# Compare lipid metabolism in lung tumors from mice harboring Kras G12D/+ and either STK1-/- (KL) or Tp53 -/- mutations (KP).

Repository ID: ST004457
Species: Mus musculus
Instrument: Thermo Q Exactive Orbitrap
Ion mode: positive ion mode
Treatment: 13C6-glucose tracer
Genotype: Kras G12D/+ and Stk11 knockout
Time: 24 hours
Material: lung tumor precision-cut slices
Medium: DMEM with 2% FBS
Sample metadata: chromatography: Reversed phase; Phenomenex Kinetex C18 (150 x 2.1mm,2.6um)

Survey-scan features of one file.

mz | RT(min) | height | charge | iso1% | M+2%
722.664 | 17.40 | 7.5e5 | 1 | 40 | -
1009.900 | 17.41 | 9.6e5 | - | - | -
952.832 | 17.42 | 6.1e6 | - | - | -
913.795 | 17.43 | 4.3e6 | 1 | 55 | -
934.859 | 17.43 | 1.2e6 | 1 | 73 | -
1029.846 | 17.43 | 7.2e5 | 1 | 40 | 33
975.819 | 17.44 | 6.2e6 | - | - | -
954.833 | 17.44 | 3.1e6 | - | - | -
1648.982 | 17.44 | 1.2e6 | - | - | -
984.896 | 17.44 | 1.2e6 | 1 | 68 | -
854.759 | 17.44 | 1.2e6 | 1 | 58 | -
1025.835 | 17.44 | 1.1e6 | - | - | -
931.763 | 17.44 | 9.1e5 | - | - | -
936.801 | 17.44 | 8.2e5 | 1 | 64 | -
910.785 | 17.44 | 2.6e6 | - | - | -
1027.843 | 17.44 | 1.5e6 | - | - | -
932.854 | 17.44 | 1.1e6 | - | - | -
982.782 | 17.44 | 1.0e6 | - | - | -
1651.986 | 17.44 | 9.0e5 | - | - | -
1011.906 | 17.44 | 7.5e5 | 1 | 67 | 47
981.866 | 17.44 | 7.2e5 | - | - | -
839.686 | 17.44 | 6.8e5 | - | - | -
976.823 | 17.47 | 3.0e6 | - | - | -
933.769 | 17.47 | 2.3e6 | - | - | -
1028.843 | 17.47 | 8.7e5 | - | - | -
762.660 | 17.47 | 7.0e5 | 1 | 57 | 31
766.674 | 17.47 | 6.4e5 | 1 | 49 | -
979.832 | 17.48 | 3.8e6 | 1 | 38 | -
806.759 | 17.48 | 2.6e6 | - | - | -
1024.832 | 17.48 | 1.4e6 | - | - | -
955.833 | 17.48 | 1.3e6 | 1 | 39 | -
980.861 | 17.48 | 1.1e6 | - | - | -
915.804 | 17.48 | 7.3e5 | - | - | -
1010.903 | 17.48 | 6.7e5 | - | - | -
1002.828 | 17.49 | 1.2e6 | - | - | -
748.681 | 17.49 | 6.4e5 | - | - | -
945.729 | 17.50 | 8.5e5 | - | - | -
765.670 | 17.51 | 1.3e6 | - | - | -
1008.896 | 17.51 | 1.2e6 | - | - | -
979.773 | 17.51 | 7.4e5 | - | - | -
